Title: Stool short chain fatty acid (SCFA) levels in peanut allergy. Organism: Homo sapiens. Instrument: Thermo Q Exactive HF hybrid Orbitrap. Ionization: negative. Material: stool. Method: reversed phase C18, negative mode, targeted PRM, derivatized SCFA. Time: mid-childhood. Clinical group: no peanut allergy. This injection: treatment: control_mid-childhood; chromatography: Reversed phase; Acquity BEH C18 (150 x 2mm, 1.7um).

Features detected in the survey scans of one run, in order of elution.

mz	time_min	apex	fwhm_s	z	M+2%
231.124	6.55	7.2e3	27	-	-
171.831	6.55	5.9e3	1	-	-
174.001	6.56	8.6e3	64	-	-
266.995	6.56	5.7e3	4	-	-
227.053	6.56	5.0e3	3	-	-
266.078	6.56	9.5e3	4	-	-
191.930	6.57	5.0e3	2	-	-
433.837	6.57	5.0e3	9	-	-
312.935	6.57	4.9e3	7	-	-
206.057	6.57	1.4e4	3	-	-
366.888	6.57	4.8e3	2	-	-
157.086	6.57	5.9e3	26	-	-
174.914	6.58	1.4e4	7	-	-
235.862	6.58	9.1e3	11	-	-
263.889	6.58	5.5e3	12	-	-
345.902	6.58	5.3e3	22	-	-
259.909	6.58	5.1e3	9	-	-
207.878	6.58	4.8e3	9	-	-
179.034	6.58	1.1e4	5	-	-
362.876	6.58	9.3e3	40	-	-
171.831	6.58	7.1e3	5	-	-
156.066	6.58	5.8e3	18	-	-
375.844	6.58	5.7e3	2	-	-
180.912	6.58	5.4e3	12	-	-
385.939	6.58	5.0e3	10	-	-
365.889	6.59	9.5e3	19	-	-
389.892	6.59	6.2e3	27	-	-
180.929	6.59	1.0e4	11	-	-
204.956	6.60	5.3e3	14	-	-
385.880	6.60	5.1e3	9	-	-
301.934	6.60	4.9e3	2	-	-
250.083	6.60	7.7e3	3	-	-
174.997	6.61	1.4e4	4	-	-
235.991	6.61	9.0e3	4	-	-
181.016	6.61	8.4e3	4	-	-
181.931	6.61	5.3e3	7	-	-
159.886	6.61	5.1e3	6	-	-
165.930	6.61	4.9e3	12	-	-
266.995	6.61	4.7e3	8	-	-
269.085	6.61	5.7e3	12	-	-
180.812	6.62	5.7e3	12	-	-
226.900	6.62	5.0e3	6	-	-
337.116	6.64	8.6e3	3	-	-
350.859	6.64	4.9e3	6	-	-
259.119	6.64	4.6e3	8	-	-
185.915	6.64	6.9e3	53	-	-
243.087	6.64	5.6e3	12	-	-
316.071	6.65	1.3e4	3	-	-
316.094	6.65	7.8e3	3	-	-
208.960	6.65	5.2e3	4	-	-
161.893	6.65	5.1e3	5	-	-
362.100	6.66	8.2e3	3	-	-
424.819	6.66	6.0e3	7	-	-
398.887	6.66	5.4e3	23	-	-
343.090	6.66	5.0e3	2	-	-
373.905	6.66	4.7e3	6	-	-
370.063	6.66	1.0e4	3	-	-
315.091	6.66	9.4e3	18	-	-
349.085	6.66	6.3e3	2	-	-
236.936	6.66	5.7e3	31	-	-
325.129	6.66	5.6e3	2	-	-
171.831	6.66	5.5e3	2	-	-
288.915	6.66	4.8e3	3	-	-
174.996	6.67	1.3e4	7	-	-
235.990	6.67	8.9e3	7	-	-
160.914	6.67	8.3e3	6	-	-
338.053	6.67	7.9e3	3	-	-
302.076	6.67	7.7e3	3	-	-
244.897	6.67	5.3e3	21	-	-
309.963	6.67	8.0e3	2	-	-
341.906	6.67	5.3e3	6	-	-
312.935	6.67	4.9e3	7	-	-
211.046	6.68	8.4e3	2	-	-
181.016	6.68	8.5e3	8	-	-
396.882	6.68	6.4e3	22	-	-
265.851	6.69	1.5e4	66	-	-
318.875	6.69	6.7e3	31	-	-
200.129	6.69	6.2e3	5	-	-
171.831	6.69	5.7e3	2	-	-
295.905	6.69	4.8e3	9	-	-
266.115	6.70	1.6e4	4	-	-
277.067	6.70	8.9e3	19	-	-
180.813	6.70	6.2e3	2	-	-
322.893	6.70	5.5e3	2	-	-
386.231	6.70	7.3e3	2	-	-
299.114	6.70	5.3e3	9	-	-
335.897	6.70	4.9e3	8	-	-
432.237	6.70	1.0e4	2	-	-
449.227	6.70	6.9e3	2	-	-
261.851	6.71	1.2e4	63	-	-
242.875	6.71	6.8e3	5	-	-
192.066	6.71	6.5e3	15	-	-
190.014	6.71	5.7e3	4	-	-
171.019	6.71	5.2e3	3	-	-
463.896	6.72	6.7e3	37	-	-
189.076	6.72	4.7e3	6	-	-
207.051	6.72	4.7e3	2	-	-
180.041	6.73	5.4e3	12	-	-
360.240	6.73	6.3e3	6	-	-
352.873	6.73	5.2e3	2	-	-
273.134	6.74	5.2e3	2	-	-
364.157	6.74	7.9e3	2	-	-
283.947	6.74	5.6e3	10	-	-
288.915	6.74	5.3e3	2	-	-
427.152	6.74	1.2e4	2	-	-
238.047	6.74	8.0e3	3	-	-
171.831	6.74	6.6e3	4	-	-
173.045	6.74	4.7e3	5	-	-
219.862	6.75	5.2e3	17	-	-
312.935	6.75	5.2e3	8	-	-
172.829	6.75	4.7e3	4	-	-
226.900	6.76	5.6e3	8	-	-
236.104	6.76	5.1e3	6	-	-
174.914	6.76	1.4e4	14	-	-
168.919	6.76	5.4e3	14	-	-
207.877	6.76	4.7e3	8	-	-
160.914	6.77	8.1e3	1	-	-
468.897	6.77	5.3e3	4	-	-
182.899	6.77	1.3e4	61	-	-
171.831	6.77	8.0e3	2	-	-
314.874	6.77	7.3e3	33	-	-
350.859	6.77	5.8e3	6	-	-
237.924	6.77	5.3e3	5	-	-
345.864	6.77	4.8e3	7	-	-
167.836	6.78	2.1e4	60	-	-
169.833	6.78	1.7e4	61	-	-
267.848	6.78	9.8e3	63	-	-
249.032	6.78	6.8e3	3	-	-
186.939	6.78	5.2e3	11	-	-
324.859	6.78	5.0e3	2	-	-
236.936	6.78	4.8e3	9	-	-
364.200	6.78	4.8e3	1	-	-
243.124	6.78	2.0e4	56	-	-
292.130	6.78	1.1e4	4	-	-
389.892	6.78	5.2e3	12	-	-
256.895	6.78	5.0e3	3	-	-
238.890	6.78	4.8e3	4	-	-
174.996	6.78	1.2e4	5	-	-
235.990	6.78	7.8e3	5	-	-
181.016	6.78	7.5e3	4	-	-
299.021	6.78	4.8e3	2	-	-
168.948	6.79	7.0e3	6	-	-
202.918	6.79	5.3e3	10	-	-
157.871	6.79	4.8e3	7	-	-
242.875	6.80	5.4e3	2	-	-
171.831	6.81	5.8e3	2	-	-
217.108	6.81	5.0e3	5	-	-
200.940	6.81	5.0e3	4	-	-
327.860	6.81	4.7e3	4	-	-
160.914	6.81	8.2e3	5	-	-
228.994	6.81	5.1e3	8	-	-
263.889	6.81	5.0e3	7	-	-
487.170	6.82	8.3e3	2	-	-
259.119	6.82	5.6e3	6	-	-
291.865	6.82	5.3e3	9	-	-
301.935	6.82	5.0e3	2	-	-
171.102	6.83	1.0e4	9	-	-
171.831	6.83	6.5e3	1	-	-
168.835	6.83	6.0e3	41	-	-
343.159	6.83	5.5e3	4	-	-
235.861	6.84	8.9e3	14	-	-
375.844	6.84	6.0e3	3	-	-
357.121	6.84	7.4e3	2	-	-
168.923	6.84	5.5e3	2	-	-
314.924	6.84	4.8e3	2	-	-
165.030	6.85	1.1e4	3	-	-
153.932	6.85	5.7e3	30	-	-
193.050	6.85	5.9e3	8	-	-
189.076	6.85	5.6e3	4	-	-
176.883	6.85	5.5e3	6	-	-
430.928	6.85	5.5e3	11	-	-
202.960	6.85	5.4e3	3	-	-
161.893	6.85	4.7e3	2	-	-
345.902	6.86	6.7e3	2	-	-
469.913	6.86	5.6e3	7	-	-
207.984	6.86	4.7e3	2	-	-
216.928	6.86	4.7e3	2	-	-
424.818	6.86	5.5e3	1	-	-
196.921	6.87	8.0e3	66	-	-
180.812	6.87	6.4e3	10	-	-
201.906	6.87	8.4e3	65	-	-
191.931	6.87	6.3e3	3	-	-
244.985	6.88	1.2e4	4	-	-
246.886	6.88	1.6e4	45	-	-
257.140	6.88	6.4e3	3	-	-
187.061	6.88	6.1e3	13	-	-
186.939	6.88	5.3e3	2	-	-
196.946	6.89	2.0e4	71	-	-
288.901	6.89	7.6e3	29	-	-
156.894	6.89	1.2e4	68	-	-
403.879	6.89	1.2e4	16	-	-
156.066	6.89	5.0e3	14	-	-
339.966	6.90	1.9e4	5	-	-
181.016	6.90	9.9e3	5	-	-
292.987	6.90	9.9e3	11	-	-
195.060	6.90	7.3e3	10	-	-
310.998	6.90	2.0e4	7	-	-
376.904	6.90	1.1e4	11	-	-
185.006	6.90	8.8e3	68	-	-
174.996	6.91	1.4e4	8	-	-
199.939	6.91	1.4e4	16	-	-
171.027	6.91	1.3e4	9	-	-
395.909	6.91	1.3e4	157	-	-
180.929	6.91	1.0e4	17	-	-
282.095	6.91	2.2e4	5	-	-
349.995	6.91	1.6e4	3	-	-
251.148	6.91	1.3e4	2	-	-
390.902	6.91	1.2e4	4	-	-
321.031	6.92	1.9e4	4	-	-
252.075	6.92	1.8e4	5	-	-
323.909	6.92	1.1e4	68	-	-
151.039	6.92	7.3e3	41	-	-
289.120	6.92	2.2e4	3	-	-
169.091	6.92	1.8e4	3	-	-
424.019	6.92	1.3e4	4	-	-
244.948	6.92	1.3e4	4	-	-
322.022	6.92	1.3e4	6	-	-
447.155	6.93	1.7e4	3	-	-
277.097	6.93	1.7e4	5	-	-
415.986	6.93	1.7e4	5	-	-
383.017	6.93	1.4e4	3	-	-
324.882	6.93	1.2e4	8	-	-
309.042	6.93	1.1e4	20	-	-
160.914	6.93	1.0e4	6	-	-
327.085	6.93	1.9e4	4	-	-
295.028	6.93	1.7e4	5	-	-
389.025	6.93	1.5e4	3	-	-
388.011	6.93	1.5e4	5	-	-
231.087	6.93	1.5e4	18	-	-
174.997	6.93	1.4e4	2	-	-
306.997	6.93	1.1e4	2	-	-
168.948	6.93	9.1e3	21	-	-
331.040	6.94	2.3e4	5	-	-
228.903	6.94	2.1e4	235	-	-
244.985	6.94	1.9e4	35	-	-
182.977	6.94	1.9e4	3	-	-
288.937	6.94	1.9e4	111	-	-
293.030	6.94	1.8e4	5	-	-
258.103	6.94	1.7e4	4	-	-
176.951	6.94	1.7e4	47	-	-
251.007	6.94	1.6e4	4	-	-
235.862	6.94	1.5e4	6	-	-
233.946	6.94	1.3e4	3	-	-
294.885	6.94	1.0e4	3	-	-
211.091	6.94	2.3e4	2	-	-
234.761	6.94	2.1e4	4	-	-
305.001	6.94	2.0e4	5	-	-
301.120	6.94	1.6e4	4	-	-
321.904	6.94	1.5e4	6	-	-
323.901	6.94	1.0e4	9	-	-
181.016	6.94	8.2e3	6	-	-
494.002	6.95	2.0e4	4	-	-
313.029	6.95	1.2e4	4	-	-
224.999	6.95	1.6e4	67	-	-
396.891	6.95	1.6e4	89	-	-
230.766	6.95	1.5e4	4	-	-
401.926	6.95	1.4e4	109	-	-
162.838	6.95	9.2e3	34	-	-
247.050	6.96	1.7e4	4	-	-
295.080	6.96	2.2e4	31	-	-
181.937	6.96	1.4e4	16	-	-
209.935	6.96	1.1e4	67	-	-
324.882	6.96	9.7e3	51	-	-
306.050	6.97	1.7e4	4	-	-
306.040	6.97	9.1e3	3	-	-
352.995	6.97	1.8e4	4	-	-
198.079	6.97	1.0e4	5	-	-
282.936	6.97	1.0e4	4	-	-
160.914	6.97	7.9e3	3	-	-
181.015	6.97	7.6e3	4	-	-
153.932	6.97	6.0e3	7	-	-
234.934	6.97	5.9e3	3	-	-
402.899	6.98	1.4e4	3	-	-
218.321	6.98	9.7e3	2	-	-
332.938	6.98	6.9e3	3	-	-
168.919	6.98	6.6e3	10	-	-
322.066	6.98	2.2e4	4	-	-
274.960	6.98	1.4e4	4	-	-
309.870	6.98	9.3e3	47	-	-
221.903	6.98	8.7e3	65	-	-
318.875	6.98	8.4e3	64	-	-
396.882	6.98	7.4e3	4	-	-
356.831	6.98	7.0e3	66	-	-
267.887	6.98	6.7e3	15	-	-
216.928	6.98	6.3e3	2	-	-
207.051	6.98	5.5e3	4	-	-
279.955	6.99	9.1e3	65	-	-
468.897	6.99	7.2e3	4	-	-
351.901	6.99	6.6e3	22	-	-
200.940	6.99	4.9e3	1	-	-
305.971	6.99	1.8e4	3	-	-
174.914	6.99	1.5e4	10	-	-
317.062	6.99	1.2e4	9	-	-
328.895	6.99	9.8e3	26	-	-
218.934	6.99	9.4e3	21	-	-
160.892	6.99	8.8e3	13	-	-
224.883	6.99	8.7e3	33	-	-
255.033	6.99	6.5e3	63	-	-
411.855	6.99	6.4e3	29	-	-
238.890	6.99	6.4e3	2	-	-
239.123	6.99	6.0e3	15	-	-
314.924	6.99	5.8e3	4	-	-
203.217	6.99	5.7e3	1	-	-
295.882	6.99	5.4e3	10	-	-
293.885	7.00	1.6e4	66	-	-
154.990	7.00	9.4e3	67	-	-
369.861	7.00	7.1e3	66	-	-
417.925	7.00	7.0e3	6	-	-
291.865	7.00	5.3e3	5	-	-
264.928	7.00	5.2e3	3	-	-
265.890	7.00	1.7e4	67	-	-
283.913	7.00	1.6e4	66	-	-
156.894	7.00	1.1e4	47	-	-
392.870	7.00	8.8e3	15	-	-
369.906	7.00	8.5e3	65	-	-
156.915	7.00	7.3e3	62	-	-
237.924	7.00	5.9e3	4	-	-
165.930	7.00	5.9e3	3	-	-
180.923	7.00	5.8e3	10	-	-
424.818	7.00	5.7e3	2	-	-
187.061	7.01	5.4e3	10	-	-
316.875	7.01	6.4e3	8	-	-
311.096	7.01	5.3e3	7	-	-
216.898	7.01	5.3e3	5	-	-
160.914	7.02	1.1e4	3	-	-
385.939	7.02	5.8e3	8	-	-
462.879	7.02	4.7e3	4	-	-
154.014	7.02	6.3e3	18	-	-
210.949	7.02	6.0e3	64	-	-
324.859	7.02	4.7e3	3	-	-
174.997	7.02	1.3e4	3	-	-
215.926	7.02	7.4e3	56	-	-
230.111	7.02	6.1e3	12	-	-
171.019	7.02	5.3e3	4	-	-
286.912	7.02	4.6e3	11	-	-
222.886	7.03	1.1e4	6	-	-
315.864	7.03	5.9e3	19	-	-
430.861	7.03	5.7e3	3	-	-
191.931	7.03	4.9e3	4	-	-
306.938	7.03	4.9e3	3	-	-
213.055	7.03	1.2e4	4	-	-
259.014	7.03	5.2e3	6	-	-
326.188	7.03	4.7e3	2	-	-
201.113	7.04	5.4e3	2	-	-
159.886	7.04	4.8e3	5	-	-
185.006	7.05	7.3e3	66	-	-
174.996	7.06	1.2e4	3	-	-
160.915	7.06	9.3e3	15	-	-
235.991	7.06	8.8e3	6	-	-
181.015	7.06	7.4e3	5	-	-
335.150	7.06	5.5e3	6	-	-
238.890	7.06	5.3e3	2	-	-
285.051	7.06	5.2e3	12	-	-
323.909	7.06	1.1e4	67	-	-
189.076	7.06	5.3e3	10	-	-
321.943	7.07	7.0e3	63	-	-
237.956	7.07	4.7e3	4	-	-
292.987	7.07	7.4e3	65	-	-
295.905	7.07	5.6e3	6	-	-
468.897	7.07	5.3e3	7	-	-
362.903	7.07	5.7e3	16	-	-
373.905	7.07	5.2e3	5	-	-
267.909	7.08	9.3e3	65	-	-
162.912	7.08	6.4e3	19	-	-
226.900	7.08	6.3e3	4	-	-
171.831	7.08	6.2e3	5	-	-
243.087	7.08	5.2e3	7	-	-
352.873	7.08	4.7e3	7	-	-
442.148	7.08	9.0e3	3	-	-
237.924	7.08	4.9e3	4	-	-
225.113	7.09	5.2e3	7	-	-
396.882	7.09	4.7e3	6	-	-
164.895	7.09	4.7e3	13	-	-
196.885	7.09	4.7e3	3	-	-
267.848	7.10	9.6e3	66	-	-
249.919	7.10	5.3e3	4	-	-
326.188	7.10	5.0e3	2	-	-
264.928	7.10	5.2e3	2	-	-
306.938	7.10	5.1e3	3	-	-
242.875	7.10	5.0e3	1	-	-
269.103	7.11	8.3e3	16	-	-
160.841	7.11	7.7e3	56	-	-
171.831	7.11	5.3e3	2	-	-
355.855	7.11	4.7e3	4	-	-
266.910	7.11	6.1e3	64	-	-
298.084	7.11	5.1e3	6	-	-
186.939	7.11	4.8e3	7	-	-
257.819	7.12	8.6e3	64	-	-
170.832	7.12	8.2e3	14	-	-
187.873	7.12	8.1e3	64	-	-
184.889	7.12	4.9e3	21	-	-
287.045	7.12	7.6e3	2	-	-
293.126	7.12	5.2e3	2	-	-
271.119	7.13	9.6e3	20	-	-
269.085	7.13	5.5e3	6	-	-
160.982	7.13	4.9e3	4	-	-
245.160	7.14	7.6e3	57	-	-
273.923	7.14	5.9e3	13	-	-
215.092	7.14	7.2e3	23	-	-
244.897	7.14	5.0e3	7	-	-
